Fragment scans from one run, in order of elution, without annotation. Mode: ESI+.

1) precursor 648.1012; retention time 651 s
[115.9655, 4]; [117.9603, 7]; [174.0724, 5]; [203.0930, 6]; [232.1110, 3]; [249.0613, 4]; [261.1351, 5]; [337.1039, 68]; [338.1085, 11]; [648.1008, 100]

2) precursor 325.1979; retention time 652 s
[115.9649, 46]; [192.8732, 42]; [210.8840, 40]; [215.8899, 100]; [220.8676, 49]; [230.8656, 57]; [233.8997, 85]; [238.8795, 35]; [243.8852, 76]; [261.8947, 41]

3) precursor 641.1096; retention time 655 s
[115.0766, 27]; [380.2444, 26]; [409.2662, 25]; [438.2907, 34]; [447.2915, 31]; [467.3097, 30]; [496.3259, 25]; [638.0858, 74]; [638.4236, 100]; [638.7541, 46]

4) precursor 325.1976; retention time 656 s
[115.9645, 25]; [192.8739, 31]; [210.8837, 38]; [215.8897, 100]; [220.8689, 32]; [230.8613, 29]; [233.8992, 69]; [235.8966, 25]; [238.8788, 41]; [243.8849, 39]

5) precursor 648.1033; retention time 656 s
[117.0909, 1]; [174.0720, 1]; [191.0200, 1]; [203.0925, 1]; [337.1044, 9]; [338.1074, 1]; [447.2928, 1]; [505.3331, 1]; [621.4251, 1]; [648.1024, 100]

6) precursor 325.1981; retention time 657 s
[115.9646, 40]; [116.9722, 22]; [215.8892, 100]; [217.8844, 24]; [220.8675, 46]; [230.8659, 43]; [233.8989, 75]; [238.8778, 23]; [243.8847, 80]; [261.8941, 35]

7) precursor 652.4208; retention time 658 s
[174.0720, 8]; [337.1037, 54]; [338.1074, 12]; [447.2900, 7]; [621.4136, 9]; [648.4382, 10]; [648.7702, 68]; [649.1060, 100]; [649.4408, 55]; [649.7747, 13]

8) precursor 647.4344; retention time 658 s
[174.0720, 10]; [203.0913, 10]; [261.1329, 10]; [337.1039, 37]; [389.2508, 12]; [438.2872, 14]; [505.3342, 13]; [563.3728, 11]; [621.4127, 12]; [647.4296, 100]

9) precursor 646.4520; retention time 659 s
[117.0914, 60]; [203.0940, 61]; [232.1134, 66]; [337.1033, 100]; [409.2639, 69]; [438.2894, 65]; [447.2946, 53]; [505.3368, 74]; [563.3730, 54]; [621.4136, 54]

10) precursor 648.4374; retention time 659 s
[232.1125, 1]; [337.1030, 5]; [389.2540, 1]; [438.7884, 1]; [447.2882, 1]; [467.3048, 1]; [505.3321, 1]; [563.3730, 1]; [621.4133, 1]; [648.4376, 100]

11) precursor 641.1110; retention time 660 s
[117.0916, 48]; [380.2450, 83]; [389.2509, 73]; [409.2643, 86]; [438.2870, 100]; [438.7869, 48]; [447.2906, 65]; [467.3079, 87]; [496.3259, 65]; [505.3331, 47]

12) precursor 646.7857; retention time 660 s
[117.0918, 42]; [174.0724, 49]; [203.0925, 52]; [337.1044, 100]; [389.2483, 72]; [409.2664, 41]; [447.2914, 67]; [505.3358, 52]; [563.3705, 57]; [621.4121, 42]

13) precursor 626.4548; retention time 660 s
[117.0909, 4]; [478.9893, 3]; [541.0045, 10]; [542.0084, 3]; [623.0281, 100]; [624.0297, 28]

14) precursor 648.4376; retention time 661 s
[174.0728, 1]; [249.0622, 1]; [337.1034, 3]; [338.1096, 1]; [389.2519, 1]; [447.2911, 1]; [505.3321, 1]; [563.3719, 1]; [621.4155, 1]; [648.4369, 100]

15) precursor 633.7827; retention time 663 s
[87.0450, 47]; [108.0862, 80]; [117.0919, 100]; [137.1075, 55]; [157.1229, 58]; [175.1330, 56]; [233.1741, 36]; [389.2476, 52]; [447.2932, 63]; [505.3327, 53]

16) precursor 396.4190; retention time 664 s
[88.0755, 4]; [115.9598, 4]; [117.9607, 7]; [158.1542, 4]; [228.2319, 4]; [379.3154, 9]; [394.3402, 7]; [396.4196, 100]

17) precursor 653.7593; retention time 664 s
[174.0719, 19]; [247.0488, 19]; [249.0614, 21]; [337.1043, 100]; [338.1074, 24]; [423.1877, 14]; [447.2905, 16]; [505.3334, 18]; [563.3748, 19]; [621.4166, 27]

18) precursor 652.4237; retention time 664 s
[247.0481, 6]; [337.1035, 31]; [447.2916, 6]; [505.3305, 6]; [621.4144, 7]; [648.4370, 10]; [648.7720, 69]; [649.1059, 100]; [649.4404, 52]; [649.7723, 13]

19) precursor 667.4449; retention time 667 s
[115.9643, 7]; [204.0887, 5]; [261.1349, 6]; [290.1566, 5]; [389.2426, 4]; [648.0997, 10]; [648.4364, 7]; [648.7744, 9]; [664.4614, 3]; [667.4479, 100]

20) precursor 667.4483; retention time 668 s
[115.9641, 4]; [291.1563, 2]; [365.1353, 2]; [496.3228, 2]; [505.3260, 2]; [648.1040, 3]; [648.4351, 5]; [648.7696, 3]; [664.4718, 2]; [667.4482, 100]

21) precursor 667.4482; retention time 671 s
[115.9635, 1]; [389.2436, 1]; [438.2842, 1]; [447.2865, 1]; [467.3097, 1]; [505.3325, 1]; [561.3580, 1]; [648.1042, 1]; [648.4363, 1]; [667.4488, 100]

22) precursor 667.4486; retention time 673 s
[409.2607, 1]; [438.2875, 1]; [447.2930, 1]; [505.3284, 1]; [563.3740, 1]; [621.4186, 1]; [648.1050, 1]; [667.4490, 100]

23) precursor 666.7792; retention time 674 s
[371.2405, 3]; [389.2482, 4]; [409.2661, 3]; [438.2831, 4]; [447.2924, 3]; [467.3003, 4]; [496.3274, 3]; [563.3727, 3]; [621.4117, 3]; [666.7767, 100]

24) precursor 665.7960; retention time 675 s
[351.2202, 99]; [380.2430, 70]; [438.2796, 70]; [467.3062, 88]; [496.3282, 69]; [505.3292, 91]; [563.3742, 68]; [621.4130, 75]; [662.7947, 64]; [663.4596, 100]

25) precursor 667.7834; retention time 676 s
[505.3300, 1]; [667.7833, 100]

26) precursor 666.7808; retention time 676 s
[351.2249, 4]; [380.2437, 4]; [380.7506, 4]; [409.2646, 7]; [438.2891, 6]; [447.2916, 5]; [467.3067, 5]; [496.3303, 4]; [621.4189, 5]; [666.7775, 100]

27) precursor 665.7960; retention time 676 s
[380.2450, 46]; [389.2492, 67]; [409.2643, 64]; [438.2845, 50]; [438.7858, 60]; [447.2880, 100]; [467.3053, 58]; [496.3278, 64]; [525.8513, 43]; [621.4153, 62]

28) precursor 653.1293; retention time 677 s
[99.0803, 8]; [108.0869, 14]; [117.0921, 13]; [175.1332, 11]; [337.1047, 100]; [338.1086, 13]; [447.2881, 11]; [505.3333, 8]; [621.4102, 7]; [651.4333, 8]

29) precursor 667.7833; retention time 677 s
[666.7786, 3]; [667.1103, 3]; [667.4487, 89]; [667.7829, 100]; [668.1179, 64]

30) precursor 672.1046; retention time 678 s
[667.7888, 6]; [668.1175, 21]; [668.4523, 100]; [668.7869, 83]; [669.1203, 44]; [669.4528, 12]; [672.1076, 17]

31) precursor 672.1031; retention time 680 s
[667.7845, 8]; [668.1169, 23]; [668.4513, 100]; [668.7856, 95]; [669.1199, 48]; [669.4518, 10]; [672.1055, 19]

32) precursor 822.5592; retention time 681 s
[467.2993, 1]; [667.4510, 9]; [667.7802, 10]; [668.1161, 6]; [668.4467, 2]; [764.1882, 4]; [764.5166, 2]; [764.8530, 5]; [765.1865, 1]; [822.5584, 100]

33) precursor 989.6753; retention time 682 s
[337.0984, 1]; [667.4421, 3]; [853.5873, 2]; [989.6770, 100]

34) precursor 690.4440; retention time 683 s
[667.4464, 85]; [667.7822, 100]; [668.1146, 58]; [668.4500, 24]; [668.7819, 12]; [686.7928, 12]; [687.1243, 21]; [687.4388, 64]; [687.8006, 6]; [688.4396, 10]

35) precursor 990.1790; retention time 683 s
[186.1240, 1]; [667.4476, 2]; [667.7792, 2]; [668.1429, 1]; [987.6417, 1]; [990.1781, 100]

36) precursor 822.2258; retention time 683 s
[667.4514, 8]; [667.7836, 14]; [668.1181, 7]; [668.4518, 5]; [685.4355, 4]; [686.4348, 3]; [764.5211, 3]; [764.8593, 6]; [765.1822, 4]; [822.2242, 100]

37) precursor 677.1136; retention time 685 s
[115.0747, 4]; [337.1040, 24]; [338.1051, 5]; [365.1337, 41]; [366.1364, 3]; [437.2777, 3]; [437.7790, 3]; [661.4500, 6]; [661.7758, 5]; [677.1140, 100]

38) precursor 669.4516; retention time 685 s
[667.4485, 91]; [667.7829, 100]

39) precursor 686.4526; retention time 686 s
[282.2782, 1]; [337.1000, 1]; [667.4501, 32]; [667.7820, 35]; [668.1181, 21]; [668.4536, 9]; [668.7812, 2]; [686.4553, 100]

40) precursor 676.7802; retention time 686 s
[115.0761, 6]; [337.1020, 14]; [365.1347, 38]; [366.1398, 9]; [437.7747, 4]; [466.2946, 5]; [524.3338, 4]; [661.4433, 3]; [661.7804, 5]; [676.7792, 100]

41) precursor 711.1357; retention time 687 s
[365.1352, 12]; [667.4487, 30]; [667.7802, 35]; [668.1158, 19]; [668.4549, 14]; [686.4567, 16]; [686.7876, 18]; [687.1291, 15]; [687.4678, 12]; [711.1364, 100]

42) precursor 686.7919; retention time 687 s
[117.9622, 1]; [563.3602, 1]; [667.4498, 16]; [667.7831, 18]; [668.1167, 11]; [668.4525, 4]; [668.7880, 2]; [669.1133, 1]; [684.4268, 1]; [686.7943, 100]

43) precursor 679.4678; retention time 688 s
[337.1044, 14]; [365.1338, 22]; [366.1396, 7]; [447.2918, 4]; [661.4490, 5]; [661.7801, 4]; [676.7802, 71]; [677.1150, 100]; [677.4481, 43]; [677.7849, 17]

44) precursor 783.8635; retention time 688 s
[667.4475, 13]; [667.7780, 12]; [668.1190, 6]; [668.4496, 8]; [686.7910, 7]; [764.1813, 12]; [764.5247, 14]; [764.8575, 6]; [782.1824, 5]; [783.8635, 100]

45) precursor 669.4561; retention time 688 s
[667.4473, 87]; [667.7824, 100]

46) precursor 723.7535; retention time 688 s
[667.4491, 66]; [667.7831, 100]; [668.1175, 58]; [668.4539, 23]; [668.7814, 10]; [685.4297, 58]; [686.4362, 22]; [686.7845, 5]; [687.4440, 8]; [720.4704, 7]

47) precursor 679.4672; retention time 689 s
[337.1027, 21]; [365.1335, 31]; [366.1417, 7]; [438.2862, 6]; [467.3061, 9]; [661.4468, 7]; [676.7798, 88]; [677.1136, 100]; [677.4462, 67]; [677.7804, 21]

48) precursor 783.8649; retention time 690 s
[667.7809, 5]; [668.1258, 7]; [686.7917, 4]; [764.1830, 7]; [764.5203, 8]; [764.8492, 6]; [765.1805, 4]; [781.1772, 6]; [782.1805, 4]; [783.8642, 100]

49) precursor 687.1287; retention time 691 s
[667.4503, 4]; [667.7797, 4]; [668.1169, 2]; [668.4475, 1]; [685.4288, 3]; [687.1287, 100]

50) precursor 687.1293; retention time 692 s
[667.4473, 2]; [667.7819, 2]; [668.1133, 1]; [668.4567, 1]; [685.4323, 2]; [687.1290, 100]

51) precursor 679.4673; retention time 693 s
[337.1035, 12]; [365.1354, 41]; [380.2423, 13]; [409.2642, 12]; [438.2825, 15]; [496.3261, 13]; [676.7786, 63]; [677.1132, 100]; [677.4473, 67]; [677.7820, 31]

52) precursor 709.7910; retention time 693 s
[365.1342, 17]; [686.1244, 10]; [686.4609, 12]; [686.7942, 75]; [687.1293, 100]; [687.4643, 53]; [687.7993, 26]; [688.1357, 13]; [688.4713, 7]; [707.1690, 5]

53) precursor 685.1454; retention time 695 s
[313.1949, 43]; [380.2419, 49]; [409.2624, 100]; [438.2869, 51]; [496.3293, 42]; [505.3403, 60]; [525.3516, 62]; [667.4460, 56]; [667.7843, 99]; [679.4564, 62]

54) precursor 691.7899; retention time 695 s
[667.4546, 13]; [667.7831, 19]; [668.1172, 11]; [687.4684, 11]; [687.8028, 30]; [688.1326, 100]; [688.4681, 76]; [688.8031, 20]; [689.1355, 9]; [691.7897, 65]

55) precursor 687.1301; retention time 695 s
[685.4308, 1]; [687.1301, 100]

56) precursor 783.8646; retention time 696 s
[90.9777, 1]; [216.9235, 2]; [686.8015, 3]; [687.1293, 8]; [687.4655, 3]; [687.7911, 2]; [764.5148, 3]; [764.8540, 2]; [782.1829, 3]; [783.8663, 100]

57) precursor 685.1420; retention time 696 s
[117.0902, 73]; [380.2392, 55]; [438.2857, 92]; [447.2933, 100]; [496.3274, 59]; [505.3289, 73]; [621.4209, 63]; [667.4409, 63]; [679.4495, 60]; [682.1456, 57]

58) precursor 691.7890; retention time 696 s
[667.4521, 5]; [667.7859, 9]; [668.1102, 5]; [687.4647, 10]; [687.7974, 26]; [688.1337, 100]; [688.4649, 54]; [688.8010, 26]; [689.1420, 5]; [691.7896, 48]

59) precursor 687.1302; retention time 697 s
[686.1240, 3]; [686.4567, 3]; [686.7956, 87]; [687.1302, 100]; [687.4650, 64]

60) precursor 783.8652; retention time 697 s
[226.9505, 2]; [554.3711, 1]; [686.7947, 9]; [687.1306, 8]; [687.4615, 5]; [687.7999, 3]; [688.1315, 1]; [764.5164, 2]; [782.1733, 3]; [783.8664, 100]

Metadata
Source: Homo sapiens
Mass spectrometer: maXis
Run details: treatment: before probiotic supplement; method: C18 RP-UHPLC, positive, Bruker maXis Impact; material: rectal swab; clinical group: pregnant
Data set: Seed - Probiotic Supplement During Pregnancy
